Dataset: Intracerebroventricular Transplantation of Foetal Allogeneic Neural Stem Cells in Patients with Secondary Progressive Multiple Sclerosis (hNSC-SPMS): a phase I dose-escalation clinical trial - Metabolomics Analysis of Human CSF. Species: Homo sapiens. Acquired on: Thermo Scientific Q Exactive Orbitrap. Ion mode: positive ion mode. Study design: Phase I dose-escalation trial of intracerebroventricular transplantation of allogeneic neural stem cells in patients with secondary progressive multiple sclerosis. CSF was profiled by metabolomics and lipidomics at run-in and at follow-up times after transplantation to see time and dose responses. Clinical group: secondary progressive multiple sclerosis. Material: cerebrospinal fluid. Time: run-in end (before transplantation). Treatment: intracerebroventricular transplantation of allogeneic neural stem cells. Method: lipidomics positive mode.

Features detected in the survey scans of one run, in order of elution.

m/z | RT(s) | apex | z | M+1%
660.353 | 225 | 5.1e4 | - | -
202.969 | 225 | 4.8e4 | - | -
490.229 | 225 | 3.4e4 | - | -
880.833 | 225 | 2.9e4 | - | -
270.002 | 225 | 1.4e4 | - | -
401.232 | 226 | 2.4e4 | - | -
316.921 | 226 | 2.4e4 | - | -
397.142 | 226 | 2.2e4 | - | -
423.178 | 226 | 1.5e4 | - | -
260.928 | 226 | 1.4e4 | - | -
430.244 | 226 | 1.3e4 | - | -
470.254 | 226 | 1.2e4 | - | -
322.319 | 226 | 1.2e4 | - | -
937.861 | 228 | 8.6e4 | 1 | 93
972.899 | 228 | 6.0e4 | 1 | 81
908.863 | 228 | 1.9e4 | - | -
297.290 | 228 | 1.3e4 | - | -
331.284 | 228 | 1.2e4 | - | -
157.097 | 228 | 1.2e4 | - | -
792.965 | 228 | 1.1e4 | - | -
312.326 | 229 | 2.6e4 | - | -
575.320 | 229 | 2.5e4 | - | -
1116.997 | 229 | 2.2e4 | 1 | 90
311.314 | 229 | 1.7e4 | - | -
340.358 | 229 | 1.6e4 | - | -
367.377 | 229 | 1.6e4 | - | -
160.133 | 229 | 1.3e4 | - | -
136.735 | 229 | 9.8e3 | - | -
173.096 | 230 | 4.2e4 | - | -
316.321 | 230 | 3.3e4 | - | -
142.123 | 230 | 1.5e4 | - | -
716.379 | 230 | 1.1e4 | - | -
467.244 | 231 | 2.7e4 | - | -
457.199 | 231 | 1.4e4 | - | -
647.459 | 231 | 1.4e4 | - | -
1081.959 | 231 | 1.2e4 | - | -
1131.011 | 231 | 1.1e4 | - | -
344.353 | 233 | 1.9e4 | - | -
744.260 | 233 | 9.5e3 | - | -
285.298 | 234 | 1.3e5 | 1 | 11
